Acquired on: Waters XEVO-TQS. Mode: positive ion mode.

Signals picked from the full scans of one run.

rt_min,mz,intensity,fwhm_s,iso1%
5.60,535.821,2.7e7,30,-
5.60,833.010,2.5e7,10,-
5.64,334.692,3.0e7,23,-
5.67,240.202,2.6e7,6,-
5.77,409.461,2.9e7,19,-
5.77,694.820,2.8e7,16,-
5.79,712.550,2.9e7,45,-
5.83,515.850,2.7e7,29,-
5.88,535.949,2.9e7,45,-
5.90,832.946,2.7e7,21,-
5.92,240.138,2.6e7,10,-
5.98,536.141,2.7e7,15,-
6.04,609.433,3.3e7,27,-
6.04,832.242,2.5e7,15,-
6.05,362.666,3.0e7,91,-
6.07,831.602,2.8e7,22,-
6.09,734.376,2.7e7,9,-
6.30,734.312,3.4e7,102,-
6.30,240.330,2.7e7,6,-
6.30,832.754,2.6e7,15,-
6.32,832.818,2.7e7,35,-
6.32,832.242,2.6e7,9,-
6.36,686.371,3.1e7,49,-
6.36,535.949,3.0e7,73,-
6.36,408.693,2.9e7,79,-
6.38,334.692,3.3e7,79,-
6.38,831.666,3.0e7,78,-
6.38,832.882,2.7e7,47,-
6.40,536.141,2.9e7,17,-
6.40,535.885,2.6e7,34,-
6.47,536.077,2.9e7,73,-
6.47,240.138,2.8e7,41,-
6.49,459.775,2.8e7,10,-
6.49,736.553,2.7e7,19,-
6.53,487.685,3.1e7,102,-
6.53,536.013,2.8e7,61,-
6.59,712.550,3.2e7,186,-
6.59,832.690,2.5e7,9,-
6.61,694.820,3.0e7,54,-
6.61,832.626,2.7e7,10,-
6.61,832.562,2.6e7,6,-
6.63,737.257,3.0e7,58,-
6.63,240.074,2.9e7,42,-
6.64,609.433,2.9e7,87,-
6.68,833.010,2.6e7,9,-
6.74,240.202,2.6e7,7,-
6.76,487.685,2.9e7,15,-
6.76,760.235,2.7e7,11,-
6.78,408.693,2.8e7,39,-
6.78,535.885,2.6e7,8,-
6.91,831.602,2.8e7,27,-
6.91,536.141,2.7e7,25,-
6.99,362.666,3.0e7,27,-
6.99,832.946,2.6e7,30,-
7.01,536.013,2.9e7,64,-
7.01,536.077,2.9e7,32,-
7.01,760.235,2.7e7,8,-
7.01,535.885,2.6e7,16,-
7.04,240.010,2.7e7,10,-
7.06,759.467,3.1e7,114,-
7.08,694.756,2.9e7,19,-
7.10,535.821,3.0e7,59,-
7.10,736.553,2.7e7,9,-
7.10,694.884,2.7e7,24,-
7.10,686.371,2.7e7,5,-
7.12,832.818,2.6e7,8,-
7.14,515.850,2.7e7,6,-
7.18,832.882,2.7e7,8,-
7.22,760.235,2.7e7,5,-
7.22,612.313,2.7e7,14,-
7.31,487.685,2.8e7,47,-
7.31,240.202,2.7e7,16,-
7.37,734.312,3.2e7,39,-
7.37,832.818,2.7e7,15,-
7.39,832.178,2.9e7,200,-
7.41,832.498,2.6e7,8,-
7.43,832.882,2.7e7,19,-
7.44,303.644,4.7e7,51,-
7.44,408.693,3.0e7,70,-
7.52,833.074,2.7e7,10,-
7.52,240.010,2.6e7,10,-
7.60,334.692,3.1e7,23,-
7.63,832.242,2.7e7,17,-
7.65,515.850,2.8e7,9,-
7.67,240.138,2.7e7,19,-
7.67,240.266,2.6e7,29,-
7.69,240.202,2.9e7,29,-
7.73,362.666,2.8e7,14,-
7.77,737.257,3.1e7,55,-
7.79,694.820,3.0e7,42,-
7.83,409.461,3.1e7,135,-
7.83,694.756,2.9e7,25,-
7.86,831.666,2.8e7,18,-
7.90,240.330,3.0e7,21,-
7.90,832.882,2.6e7,16,-
7.96,686.435,2.7e7,21,-
7.98,362.666,2.8e7,38,-
8.00,734.312,3.5e7,22,-
8.00,831.602,2.7e7,16,-
8.05,585.045,2.9e7,8,-
8.05,694.756,2.8e7,16,-
8.07,737.257,3.0e7,45,-
8.07,716.198,2.6e7,11,-
8.09,585.109,2.7e7,9,-
8.09,832.946,2.4e7,6,-
8.11,240.010,2.6e7,7,-
8.19,832.754,2.6e7,14,-
8.21,609.433,3.1e7,83,-
8.26,535.757,2.7e7,29,-
8.28,612.313,3.0e7,49,-
8.30,240.138,3.1e7,27,-
8.30,515.850,2.7e7,17,-
8.34,832.242,2.6e7,17,-
8.38,694.756,2.8e7,11,-
8.38,327.394,2.7e7,11,-
8.40,240.330,2.6e7,15,-
8.42,831.666,2.7e7,13,-
8.45,832.178,2.8e7,21,-
8.57,535.821,2.6e7,13,-
8.59,240.138,2.5e7,11,-
8.62,409.461,3.0e7,27,-
8.64,760.235,2.7e7,33,-
8.64,515.850,2.6e7,11,-
8.64,695.012,2.6e7,9,-
8.72,536.077,2.9e7,53,-
8.76,408.693,2.8e7,16,-
8.81,535.757,2.6e7,18,-
8.85,737.257,3.0e7,59,-
8.91,536.077,2.7e7,6,-
8.91,585.301,2.7e7,22,-
8.93,515.850,2.7e7,29,-
8.93,832.690,2.6e7,9,-
8.95,334.692,3.0e7,72,-
8.95,694.756,2.8e7,53,-
9.02,240.266,2.8e7,25,-
9.06,240.138,2.9e7,9,-
9.06,694.820,2.7e7,7,-
9.10,536.077,2.7e7,9,-
9.10,536.141,2.7e7,17,-
9.14,832.818,2.6e7,30,-
9.16,694.884,2.6e7,22,-
9.18,240.202,2.7e7,17,-
9.18,832.690,2.6e7,11,-
9.23,734.312,3.4e7,81,-
9.27,535.757,2.8e7,15,-
9.29,694.820,2.8e7,11,-
9.29,760.235,2.6e7,9,-
9.31,240.202,2.7e7,6,-
9.33,832.498,2.7e7,13,-
9.37,686.371,3.2e7,42,-
9.37,362.666,3.1e7,33,-
9.44,832.754,2.5e7,22,-
9.44,832.562,2.4e7,11,-
9.46,736.553,2.9e7,35,-
9.48,832.882,2.9e7,16,-
9.48,833.010,2.6e7,10,-
9.58,408.693,3.2e7,32,-
9.58,240.202,2.6e7,9,-
9.60,362.666,2.6e7,15,-
9.61,760.235,2.8e7,11,-
9.69,832.818,2.7e7,9,-
9.69,832.754,2.5e7,9,-
9.71,736.553,2.8e7,9,-
9.73,832.626,2.6e7,9,-
9.75,832.690,2.4e7,9,-
9.86,760.235,2.7e7,6,-
